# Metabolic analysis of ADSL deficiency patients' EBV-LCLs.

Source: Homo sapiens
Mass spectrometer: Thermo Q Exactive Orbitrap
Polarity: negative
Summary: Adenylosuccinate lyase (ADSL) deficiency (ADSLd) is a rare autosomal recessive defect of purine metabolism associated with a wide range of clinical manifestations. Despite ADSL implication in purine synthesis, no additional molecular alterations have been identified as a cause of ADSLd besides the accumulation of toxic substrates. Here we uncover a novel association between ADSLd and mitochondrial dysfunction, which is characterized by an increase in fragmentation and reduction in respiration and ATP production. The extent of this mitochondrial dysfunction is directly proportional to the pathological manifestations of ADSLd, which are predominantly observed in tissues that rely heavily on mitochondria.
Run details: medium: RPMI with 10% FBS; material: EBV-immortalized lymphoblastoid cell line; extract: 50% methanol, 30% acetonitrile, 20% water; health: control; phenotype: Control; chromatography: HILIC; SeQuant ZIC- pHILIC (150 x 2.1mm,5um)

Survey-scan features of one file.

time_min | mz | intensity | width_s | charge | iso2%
0.90 | 219.186 | 9.8e4 | 23 | - | -
0.93 | 84.009 | 7.8e5 | 11 | - | -
0.93 | 73.030 | 4.2e5 | 6 | - | -
0.99 | 89.024 | 6.6e5 | 23 | - | -
1.01 | 73.030 | 4.3e5 | 13 | - | -
1.05 | 194.869 | 8.6e4 | 67 | - | -
1.05 | 214.833 | 6.4e4 | 22 | - | -
1.07 | 78.919 | 2.1e5 | 16 | - | -
1.07 | 219.143 | 6.4e4 | 10 | - | -
1.09 | 219.187 | 1.1e5 | 14 | - | -
1.11 | 103.999 | 5.1e5 | 10 | - | -
1.11 | 169.850 | 2.1e5 | 71 | - | -
1.11 | 178.815 | 7.0e4 | 69 | - | -
1.11 | 171.848 | 6.9e4 | 66 | - | -
1.14 | 167.852 | 1.6e5 | 70 | - | -
1.16 | 229.072 | 7.9e4 | 23 | - | -
1.16 | 243.088 | 6.8e4 | 10 | - | -
1.16 | 132.929 | 5.4e4 | 56 | - | -
1.18 | 239.093 | 6.9e4 | 10 | - | -
1.18 | 147.030 | 6.3e4 | 51 | - | -
1.20 | 143.916 | 3.6e5 | 10 | - | -
1.20 | 134.895 | 1.6e5 | 8 | - | -
1.20 | 386.183 | 7.3e4 | 6 | - | -
1.22 | 123.902 | 6.4e5 | 9 | - | -
1.22 | 814.563 | 3.9e5 | 8 | 1 | -
1.22 | 465.305 | 2.5e5 | 9 | 1 | -
1.22 | 859.536 | 2.5e5 | 9 | 1 | -
1.22 | 797.535 | 2.1e5 | 8 | 1 | -
1.22 | 273.127 | 1.9e5 | 10 | - | -
1.22 | 819.520 | 1.9e5 | 9 | 1 | -
1.22 | 821.534 | 1.9e5 | 9 | 1 | -
1.22 | 823.550 | 1.4e5 | 9 | 1 | -
1.22 | 795.520 | 1.2e5 | 9 | 1 | -
1.22 | 808.515 | 9.6e4 | 6 | - | -
1.22 | 847.549 | 7.4e4 | 6 | - | -
1.24 | 786.531 | 8.1e5 | 9 | 1 | -
1.24 | 473.283 | 8.0e5 | 9 | 1 | -
1.24 | 812.547 | 7.3e5 | 9 | 1 | -
1.24 | 760.515 | 6.8e5 | 10 | 1 | 54
1.24 | 861.552 | 5.2e5 | 10 | 1 | -
1.24 | 810.531 | 3.6e5 | 8 | 1 | -
1.24 | 857.520 | 2.5e5 | 9 | 1 | -
1.24 | 745.505 | 1.9e5 | 9 | - | -
1.24 | 833.520 | 1.7e5 | 9 | - | -
1.24 | 799.552 | 1.7e5 | 9 | - | -
1.24 | 800.552 | 1.5e5 | 9 | - | -
1.24 | 832.515 | 1.3e5 | 8 | - | -
1.24 | 535.284 | 1.2e5 | 8 | - | -
1.24 | 899.568 | 9.2e4 | 5 | - | -
1.24 | 666.061 | 8.6e4 | 6 | - | -
1.24 | 825.565 | 8.2e4 | 6 | - | -
1.24 | 98.399 | 7.6e4 | 6 | - | -
1.24 | 98.397 | 7.0e4 | 6 | - | -
1.24 | 845.536 | 6.6e4 | 6 | - | -
1.26 | 773.535 | 7.8e5 | 10 | - | -
1.26 | 321.211 | 5.9e5 | 10 | 1 | -
1.26 | 425.259 | 5.8e5 | 10 | 1 | -
1.26 | 319.231 | 4.2e5 | 10 | 1 | -
1.26 | 485.280 | 3.1e5 | 11 | 1 | -
1.26 | 469.284 | 3.0e5 | 11 | 1 | -
1.26 | 738.509 | 1.8e5 | 18 | - | -
1.26 | 771.520 | 1.6e5 | 9 | - | -
1.26 | 719.489 | 1.5e5 | 9 | - | -
1.26 | 826.563 | 1.2e5 | 15 | - | -
1.26 | 529.306 | 1.1e5 | 11 | - | -
1.26 | 674.486 | 9.2e4 | 19 | - | -
1.26 | 871.539 | 9.1e4 | 8 | - | -
1.26 | 881.521 | 8.9e4 | 6 | - | -
1.26 | 365.343 | 8.7e4 | 6 | - | -
1.26 | 601.364 | 8.5e4 | 5 | - | -
1.26 | 79.955 | 8.2e4 | 6 | - | -
1.26 | 330.172 | 7.9e4 | 10 | - | -
1.26 | 417.769 | 7.8e4 | 8 | - | -
1.26 | 402.233 | 6.3e4 | 6 | - | -
1.28 | 750.546 | 7.7e5 | 20 | 1 | 22
1.28 | 772.530 | 6.6e5 | 15 | - | -
1.28 | 768.557 | 4.1e5 | 19 | 1 | -
1.28 | 441.253 | 4.1e5 | 11 | 1 | -
1.28 | 421.227 | 2.6e5 | 10 | - | -
1.28 | 393.769 | 2.0e5 | 10 | - | -
1.28 | 327.149 | 2.0e5 | 8 | - | -
1.28 | 513.311 | 1.9e5 | 9 | - | -
1.28 | 387.186 | 1.8e5 | 9 | - | -
1.28 | 802.565 | 1.5e5 | 16 | - | -
1.28 | 349.242 | 1.1e5 | 9 | - | -
1.28 | 720.497 | 1.1e5 | 14 | - | -
1.28 | 367.359 | 1.0e5 | 8 | - | -
1.28 | 365.237 | 9.3e4 | 8 | - | -
1.28 | 573.332 | 7.8e4 | 8 | - | -
1.31 | 536.506 | 4.1e5 | 14 | 1 | -
1.31 | 313.079 | 3.2e5 | 14 | 1 | -
1.31 | 717.529 | 3.0e5 | 15 | - | -
1.31 | 321.220 | 2.8e5 | 10 | - | -
1.31 | 333.208 | 1.5e5 | 13 | - | -
1.31 | 96.959 | 1.4e5 | 9 | - | -
1.31 | 770.569 | 1.4e5 | 30 | - | -
1.31 | 130.931 | 1.1e5 | 91 | - | -
1.31 | 645.451 | 9.2e4 | 19 | - | -
1.31 | 688.493 | 9.0e4 | 21 | - | -
1.31 | 307.265 | 8.8e4 | 15 | - | -
1.31 | 322.167 | 8.1e4 | 6 | - | -
1.31 | 416.762 | 7.3e4 | 9 | - | -
1.31 | 644.600 | 6.4e4 | 10 | - | -
1.33 | 764.523 | 6.3e5 | 14 | 1 | -
1.33 | 269.249 | 3.2e5 | 10 | - | -
1.33 | 894.589 | 2.8e5 | 18 | 1 | -
1.33 | 866.558 | 2.7e5 | 19 | - | -
1.33 | 896.605 | 2.4e5 | 23 | - | -
1.33 | 874.618 | 2.2e5 | 24 | 1 | -
1.33 | 534.490 | 1.7e5 | 11 | - | -
1.33 | 892.573 | 1.6e5 | 21 | 1 | -
1.33 | 740.526 | 1.6e5 | 14 | 1 | -
1.33 | 327.233 | 1.5e5 | 13 | - | -
1.33 | 726.546 | 1.5e5 | 18 | - | -
1.33 | 309.280 | 1.2e5 | 14 | - | -
1.33 | 508.474 | 1.2e5 | 10 | - | -
1.33 | 388.254 | 1.1e5 | 8 | - | -
1.33 | 833.576 | 1.1e5 | 16 | - | -
1.33 | 535.493 | 1.0e5 | 11 | - | -
1.33 | 373.169 | 9.9e4 | 8 | - | -
1.33 | 342.229 | 9.4e4 | 10 | - | -
1.33 | 341.270 | 9.0e4 | 10 | - | -
1.33 | 251.148 | 8.5e4 | 13 | - | -
1.35 | 241.218 | 6.1e5 | 10 | 1 | -
1.35 | 744.556 | 6.0e5 | 24 | - | -
1.35 | 844.573 | 5.6e5 | 21 | 1 | -
1.35 | 870.588 | 5.4e5 | 21 | 1 | -
1.35 | 253.218 | 4.5e5 | 13 | 1 | -
1.35 | 872.604 | 4.4e5 | 20 | 1 | -
1.35 | 842.557 | 3.9e5 | 16 | 1 | -
1.35 | 640.401 | 3.9e5 | 9 | 1 | -
1.35 | 297.244 | 3.4e5 | 11 | 1 | -
1.35 | 326.234 | 2.8e5 | 10 | - | -
1.35 | 249.150 | 2.8e5 | 15 | - | -
1.35 | 804.578 | 2.3e5 | 21 | - | -
1.35 | 714.510 | 2.1e5 | 16 | 1 | -
1.35 | 279.233 | 2.1e5 | 23 | - | -
1.35 | 816.540 | 1.7e5 | 9 | - | -
1.35 | 279.128 | 1.6e5 | 8 | - | -
1.35 | 698.559 | 1.5e5 | 15 | - | -
1.35 | 860.605 | 1.4e5 | 23 | 1 | -
1.35 | 828.577 | 1.2e5 | 9 | - | -
1.35 | 295.228 | 1.2e5 | 15 | - | -
1.35 | 830.593 | 1.1e5 | 20 | - | -
1.35 | 329.249 | 1.1e5 | 19 | - | -
1.35 | 114.936 | 1.1e5 | 40 | - | -
1.35 | 305.249 | 1.0e5 | 31 | - | -
1.35 | 854.593 | 9.7e4 | 20 | - | -
1.35 | 730.541 | 8.4e4 | 11 | - | -
1.35 | 91.179 | 7.3e4 | 16 | - | -
1.37 | 209.085 | 7.1e5 | 7 | - | -
1.37 | 868.573 | 3.9e5 | 20 | 1 | -
1.37 | 806.557 | 3.8e5 | 19 | 1 | 19
1.37 | 271.228 | 3.4e5 | 10 | - | -
1.37 | 269.212 | 3.2e5 | 10 | - | -
1.37 | 700.530 | 2.1e5 | 20 | 1 | -
1.37 | 213.186 | 2.0e5 | 18 | - | -
1.37 | 299.260 | 2.0e5 | 11 | - | -
1.37 | 281.143 | 1.9e5 | 7 | - | -
1.37 | 239.129 | 1.9e5 | 28 | - | -
1.37 | 236.105 | 1.5e5 | 6 | - | -
1.37 | 788.519 | 1.4e5 | 7 | - | -
1.37 | 898.619 | 1.4e5 | 18 | - | -
1.37 | 225.186 | 1.1e5 | 9 | - | -
1.37 | 448.275 | 1.1e5 | 7 | - | -
1.37 | 311.223 | 1.1e5 | 9 | - | -
1.37 | 806.593 | 1.1e5 | 25 | 1 | -
1.37 | 355.322 | 9.8e4 | 14 | - | -
1.37 | 852.579 | 8.3e4 | 10 | - | -
1.37 | 367.215 | 8.2e4 | 11 | - | -
1.37 | 756.556 | 6.7e4 | 9 | - | -
1.39 | 716.525 | 5.8e5 | 23 | - | -
1.39 | 834.588 | 3.0e5 | 21 | 1 | -
1.39 | 832.573 | 1.9e5 | 21 | - | -
1.39 | 823.584 | 1.9e5 | 24 | - | -
1.39 | 735.532 | 1.8e5 | 15 | 1 | -
1.39 | 388.156 | 1.8e5 | 12 | - | -
1.39 | 241.145 | 1.6e5 | 14 | - | -
1.39 | 303.233 | 1.6e5 | 46 | - | -
1.39 | 867.561 | 1.6e5 | 19 | - | -
1.39 | 311.100 | 1.5e5 | 11 | - | -
1.39 | 279.162 | 1.5e5 | 14 | - | -
1.39 | 780.541 | 1.4e5 | 18 | - | -
1.39 | 278.186 | 1.3e5 | 11 | - | -
1.39 | 326.307 | 1.2e5 | 7 | - | -
1.39 | 897.608 | 1.2e5 | 21 | - | -
1.39 | 267.233 | 1.1e5 | 14 | - | -
1.39 | 248.080 | 1.0e5 | 6 | - | -
1.39 | 373.046 | 9.8e4 | 9 | - | -
1.39 | 291.161 | 8.1e4 | 6 | - | -
1.39 | 235.134 | 7.6e4 | 18 | - | -
1.39 | 255.197 | 6.9e4 | 5 | - | -
1.39 | 804.541 | 6.9e4 | 14 | - | -
1.39 | 195.139 | 6.6e4 | 9 | - | -
1.39 | 778.527 | 6.3e4 | 7 | - | -
1.41 | 819.560 | 5.5e5 | 20 | - | -
1.41 | 185.155 | 3.1e5 | 15 | - | -
1.41 | 315.254 | 2.9e5 | 9 | - | -
1.41 | 745.560 | 2.8e5 | 24 | - | -
1.41 | 269.140 | 2.5e5 | 14 | - | -
1.41 | 673.483 | 2.0e5 | 26 | - | -
1.41 | 599.321 | 1.7e5 | 13 | - | -
1.41 | 207.139 | 1.3e5 | 12 | - | -
1.41 | 762.546 | 1.3e5 | 23 | - | -
1.41 | 329.234 | 1.3e5 | 9 | - | -
1.41 | 619.290 | 1.0e5 | 6 | - | -
1.41 | 873.672 | 9.9e4 | 19 | - | -
1.41 | 240.059 | 9.7e4 | 16 | - | -
1.41 | 325.167 | 8.8e4 | 15 | - | -
1.41 | 522.284 | 8.5e4 | 6 | - | -
1.41 | 243.197 | 8.3e4 | 7 | - | -
1.41 | 339.182 | 7.5e4 | 15 | - | -
1.41 | 241.057 | 7.5e4 | 14 | - | -
1.41 | 433.333 | 7.0e4 | 12 | - | -
1.41 | 215.165 | 7.0e4 | 9 | - | -
1.41 | 116.935 | 6.0e4 | 6 | - | -
1.43 | 239.060 | 6.3e5 | 20 | - | -
1.43 | 253.145 | 6.2e5 | 10 | 1 | -
1.43 | 311.187 | 3.4e5 | 7 | - | -
1.43 | 205.160 | 3.1e5 | 18 | - | -
1.43 | 193.100 | 2.7e5 | 9 | - | -
1.43 | 223.028 | 1.9e5 | 26 | - | -
1.43 | 313.239 | 1.5e5 | 13 | - | -
1.43 | 805.581 | 1.5e5 | 20 | - | -
1.43 | 221.155 | 1.4e5 | 16 | - | -
1.43 | 287.223 | 1.2e5 | 7 | - | -
1.43 | 285.207 | 1.2e5 | 18 | - | -
1.43 | 420.243 | 9.6e4 | 7 | - | -
1.43 | 492.347 | 9.3e4 | 10 | - | -
1.43 | 699.498 | 8.7e4 | 24 | - | -
1.43 | 255.160 | 8.1e4 | 8 | - | -
1.43 | 197.155 | 8.1e4 | 7 | - | -
1.43 | 91.177 | 6.3e4 | 11 | - | -
1.43 | 390.241 | 5.9e4 | 5 | - | -
1.45 | 211.134 | 3.3e5 | 13 | - | -
1.45 | 498.290 | 2.3e5 | 9 | - | -
1.45 | 478.295 | 1.7e5 | 11 | - | -
1.45 | 135.066 | 1.5e5 | 11 | - | -
1.45 | 213.150 | 1.4e5 | 14 | - | -
1.45 | 224.057 | 1.3e5 | 10 | - | -
1.45 | 169.123 | 1.2e5 | 14 | - | -
1.45 | 209.095 | 1.1e5 | 5 | - | -
1.45 | 796.562 | 1.1e5 | 14 | - | -
1.45 | 431.221 | 1.0e5 | 9 | - | -
1.45 | 393.229 | 1.0e5 | 8 | - | -
1.45 | 209.155 | 9.7e4 | 6 | - | -
1.45 | 299.187 | 8.8e4 | 9 | - | -
1.45 | 271.155 | 7.2e4 | 14 | - | -
1.45 | 92.026 | 5.5e4 | 13 | - | -
1.47 | 480.310 | 4.0e5 | 13 | 1 | -
1.47 | 158.127 | 2.7e5 | 19 | - | -
1.47 | 464.315 | 2.5e5 | 13 | - | -
1.47 | 199.134 | 1.8e5 | 18 | - | -
1.47 | 462.299 | 1.7e5 | 9 | - | -
1.47 | 761.547 | 1.2e5 | 14 | - | -
1.47 | 257.140 | 1.1e5 | 19 | - | -
1.47 | 209.118 | 1.1e5 | 9 | - | -
1.47 | 616.472 | 1.0e5 | 18 | - | -
1.47 | 299.027 | 1.0e5 | 8 | - | -
1.47 | 343.213 | 8.4e4 | 5 | - | -
1.47 | 251.129 | 6.7e4 | 9 | - | -
1.49 | 125.900 | 2.9e5 | 24 | - | -
1.49 | 436.284 | 2.3e5 | 13 | 1 | -
1.49 | 273.135 | 1.9e5 | 8 | - | -
1.49 | 155.108 | 1.6e5 | 29 | - | -
1.49 | 173.118 | 1.5e5 | 16 | - | -
1.49 | 458.240 | 1.2e5 | 10 | - | -
1.49 | 329.161 | 1.2e5 | 13 | - | -
1.49 | 197.118 | 9.7e4 | 8 | - | -
1.49 | 494.326 | 6.9e4 | 6 | - | -
1.49 | 139.023 | 5.9e4 | 9 | - | -
1.51 | 584.358 | 2.9e5 | 13 | 1 | -
1.51 | 582.342 | 2.8e5 | 11 | 1 | -
1.51 | 448.308 | 1.6e5 | 8 | - | -
1.51 | 167.038 | 9.6e4 | 16 | - | -
1.51 | 193.087 | 8.7e4 | 8 | - | -
1.53 | 556.326 | 4.9e5 | 10 | 1 | -
1.53 | 221.118 | 3.5e5 | 9 | - | -
1.53 | 198.059 | 2.7e5 | 9 | - | -
1.53 | 307.112 | 2.5e5 | 6 | - | -
1.53 | 185.118 | 1.9e5 | 14 | - | -
1.53 | 323.234 | 1.9e5 | 9 | - | -
1.53 | 166.040 | 1.2e5 | 26 | - | -
1.53 | 260.129 | 1.0e5 | 19 | - | -
1.53 | 452.279 | 1.0e5 | 9 | - | -
1.53 | 330.172 | 8.7e4 | 6 | - | -
1.53 | 109.030 | 6.1e4 | 6 | - | -
1.56 | 767.543 | 2.8e5 | 11 | - | -
1.56 | 309.219 | 1.4e5 | 8 | - | -
1.56 | 482.255 | 1.0e5 | 20 | - | -
1.56 | 213.113 | 8.6e4 | 20 | - | -
1.58 | 153.092 | 1.2e5 | 36 | - | -
1.58 | 130.095 | 7.9e4 | 29 | - | -
1.58 | 195.103 | 7.6e4 | 10 | - | -
1.60 | 125.900 | 3.0e5 | 9 | - | -
1.60 | 151.076 | 9.8e4 | 21 | - | -
1.60 | 167.071 | 9.8e4 | 20 | - | -
1.62 | 215.093 | 6.2e5 | 8 | - | -
1.62 | 185.082 | 4.7e5 | 9 | - | -
1.62 | 187.007 | 2.9e5 | 10 | - | -
1.62 | 241.108 | 2.2e5 | 13 | - | -
1.62 | 199.098 | 2.0e5 | 15 | - | -
1.62 | 229.108 | 1.8e5 | 11 | - | -
1.62 | 197.082 | 1.7e5 | 13 | - | -
1.62 | 301.130 | 1.6e5 | 14 | - | -
1.62 | 255.124 | 1.5e5 | 13 | - | -
1.62 | 183.103 | 1.5e5 | 11 | - | -
1.62 | 269.103 | 1.5e5 | 14 | - | -
1.62 | 297.135 | 1.3e5 | 16 | - | -
1.62 | 239.093 | 1.2e5 | 18 | - | -
1.62 | 145.087 | 1.1e5 | 9 | - | -
1.62 | 245.139 | 1.1e5 | 10 | - | -
1.62 | 181.087 | 1.0e5 | 18 | - | -
1.62 | 253.108 | 8.3e4 | 18 | - | -
1.62 | 343.140 | 6.6e4 | 6 | - | -
1.64 | 201.077 | 5.8e5 | 9 | - | -
1.64 | 245.103 | 5.7e5 | 6 | - | -
1.64 | 186.114 | 5.0e5 | 4 | - | -
1.64 | 188.093 | 5.0e5 | 16 | - | -
1.64 | 236.093 | 4.0e5 | 4 | - | -
1.64 | 182.046 | 4.0e5 | 5 | - | -
1.64 | 213.077 | 3.8e5 | 8 | - | -
1.64 | 199.061 | 3.8e5 | 6 | - | -
1.64 | 231.087 | 3.5e5 | 6 | - | -
1.64 | 243.087 | 3.4e5 | 10 | - | -
1.64 | 227.093 | 3.1e5 | 9 | - | -
1.64 | 233.103 | 2.9e5 | 5 | - | -
1.64 | 259.119 | 2.6e5 | 11 | - | -
1.64 | 257.103 | 2.6e5 | 11 | - | -
1.64 | 271.119 | 2.4e5 | 13 | - | -
1.64 | 273.098 | 2.3e5 | 6 | - | -
1.64 | 227.129 | 2.2e5 | 14 | - | -
1.64 | 243.124 | 2.0e5 | 25 | - | -
1.64 | 226.109 | 2.0e5 | 8 | - | -
1.64 | 287.114 | 2.0e5 | 8 | - | -
1.64 | 187.098 | 2.0e5 | 14 | - | -
1.64 | 247.119 | 1.8e5 | 6 | - | -
1.64 | 315.145 | 1.8e5 | 19 | - | -
1.64 | 217.108 | 1.7e5 | 6 | - | -
1.64 | 215.129 | 1.7e5 | 4 | - | -
1.64 | 283.155 | 1.6e5 | 9 | - | -
1.64 | 283.119 | 1.6e5 | 15 | - | -
1.64 | 259.082 | 1.6e5 | 11 | - | -
1.64 | 223.109 | 1.5e5 | 9 | - | -
1.64 | 241.072 | 1.5e5 | 9 | - | -
1.64 | 289.129 | 1.5e5 | 18 | - | -
1.64 | 203.093 | 1.5e5 | 9 | - | -
1.64 | 183.066 | 1.5e5 | 9 | - | -
1.64 | 255.088 | 1.5e5 | 15 | - | -
1.64 | 285.135 | 1.4e5 | 23 | - | -
1.64 | 240.124 | 1.4e5 | 6 | - | -
1.64 | 211.061 | 1.4e5 | 5 | - | -
1.64 | 131.071 | 1.4e5 | 13 | - | -
1.64 | 275.114 | 1.4e5 | 8 | - | -
1.64 | 313.130 | 1.4e5 | 15 | - | -
1.64 | 299.150 | 1.4e5 | 19 | - | -
1.64 | 172.098 | 1.3e5 | 6 | - | -
1.64 | 225.077 | 1.3e5 | 15 | - | -
1.64 | 173.082 | 1.3e5 | 10 | - | -
1.64 | 285.098 | 1.3e5 | 10 | - | -
1.64 | 211.098 | 1.2e5 | 19 | - | -
1.64 | 225.113 | 1.2e5 | 16 | - | -
1.64 | 287.150 | 1.2e5 | 15 | - | -
1.64 | 201.113 | 1.2e5 | 16 | - | -
1.64 | 299.114 | 1.2e5 | 18 | - | -
1.64 | 317.161 | 1.1e5 | 10 | - | -
1.64 | 141.056 | 1.1e5 | 28 | - | -
1.64 | 329.125 | 1.1e5 | 18 | - | -
1.64 | 267.124 | 1.1e5 | 19 | - | -
1.64 | 189.113 | 1.1e5 | 10 | - | -
1.64 | 231.124 | 1.0e5 | 6 | - | -
1.64 | 224.093 | 9.9e4 | 9 | - | -
1.64 | 301.166 | 9.9e4 | 14 | - | -
1.64 | 229.144 | 9.8e4 | 16 | - | -
1.64 | 317.124 | 9.8e4 | 6 | - | -
1.64 | 271.083 | 9.8e4 | 15 | - | -
1.64 | 169.051 | 9.3e4 | 8 | - | -
1.64 | 331.140 | 8.8e4 | 9 | - | -
1.64 | 139.076 | 8.2e4 | 30 | - | -
1.64 | 212.093 | 7.9e4 | 6 | - | -
1.64 | 125.061 | 7.6e4 | 25 | - | -
1.64 | 221.082 | 7.0e4 | 14 | - | -
1.64 | 155.035 | 6.8e4 | 21 | - | -
1.64 | 209.082 | 6.6e4 | 10 | - | -
1.64 | 295.119 | 6.4e4 | 5 | - | -
1.64 | 325.130 | 6.3e4 | 8 | - | -
1.64 | 216.088 | 6.0e4 | 20 | - | -
1.66 | 156.067 | 4.4e5 | 8 | - | -
1.66 | 187.061 | 3.4e5 | 18 | - | -
1.66 | 170.082 | 2.5e5 | 8 | - | -
1.66 | 158.082 | 2.2e5 | 8 | - | -
1.66 | 142.051 | 2.0e5 | 25 | - | -
1.66 | 207.088 | 2.0e5 | 8 | - | -
1.66 | 242.104 | 2.0e5 | 21 | - | -
1.66 | 229.072 | 1.9e5 | 20 | - | -
1.66 | 310.130 | 1.9e5 | 8 | - | -
1.66 | 99.926 | 1.9e5 | 26 | - | -
1.66 | 215.056 | 1.8e5 | 26 | - | -
1.66 | 311.114 | 1.8e5 | 9 | - | -
1.66 | 189.077 | 1.5e5 | 20 | - | -
